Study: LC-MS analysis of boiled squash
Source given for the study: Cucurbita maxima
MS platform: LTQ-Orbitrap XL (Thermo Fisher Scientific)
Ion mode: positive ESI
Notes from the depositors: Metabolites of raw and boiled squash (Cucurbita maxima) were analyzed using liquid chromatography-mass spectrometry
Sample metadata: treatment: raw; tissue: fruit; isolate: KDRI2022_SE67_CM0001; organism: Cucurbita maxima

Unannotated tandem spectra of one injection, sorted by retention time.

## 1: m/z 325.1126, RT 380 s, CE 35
{288.9510   100, 288.2473   36, 270.9949   36, 163.0417   24, 258.8742   17, 144.9388   15, 253.0810   11, 127.0639   10, 306.9913   8, 247.0818   5}

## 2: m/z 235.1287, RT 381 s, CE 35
{217.1669   100, 86.1039   27, 106.0829   24, 218.1558   3, 118.1494   2}

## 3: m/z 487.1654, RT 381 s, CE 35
{325.0000   100, 162.9877   42, 324.3896   24, 288.9424   6, 306.9710   4, 144.9693   4, 271.1216   2, 450.7136   2}

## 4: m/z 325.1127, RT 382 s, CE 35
{288.9118   100, 270.9882   34, 162.9042   26, 288.2515   26, 258.7242   19, 145.1380   12, 252.9230   11, 127.0395   10, 307.0757   9, 247.1367   4}

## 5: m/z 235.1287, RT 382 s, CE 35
{217.1269   100, 86.0767   27, 106.0759   25, 88.1211   10, 218.1336   4, 87.0183   2}

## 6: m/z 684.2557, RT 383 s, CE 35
{486.8499   100, 324.9305   37, 342.7402   14, 485.9739   14, 503.6903   11, 324.0740   6, 502.8003   2, 648.9274   1, 288.8703   1, 271.0094   1}

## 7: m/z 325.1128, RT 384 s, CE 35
{288.8333   100, 270.9905   33, 162.9632   29, 288.1264   29, 258.7335   18, 145.0420   16, 252.9845   12, 127.1290   12, 307.0709   11, 247.1132   5}

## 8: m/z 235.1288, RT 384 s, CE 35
{217.0970   100, 86.0782   51, 106.0696   25, 88.0208   11, 218.1130   5, 87.0983   3, 118.1020   1}

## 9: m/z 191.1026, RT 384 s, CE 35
{173.0744   100, 174.0449   51, 62.0251   30, 175.1447   3, 156.1190   3, 146.0418   3, 130.1570   2, 145.0728   1}

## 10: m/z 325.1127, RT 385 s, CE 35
{288.7855   100, 270.9498   27, 162.9696   24, 144.9671   13, 258.9201   12, 307.0489   10, 252.9597   9, 127.0903   9, 247.0656   4, 217.0210   3}

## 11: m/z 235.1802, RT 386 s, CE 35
{217.1336   100, 86.0327   81, 106.1307   24, 88.1161   9, 218.1399   7, 87.1116   5}

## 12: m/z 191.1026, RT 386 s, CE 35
{173.0595   100, 174.0669   52, 62.0042   29, 128.0541   4, 146.1221   2, 175.1690   2, 130.1549   2, 156.0863   2, 145.1237   1}
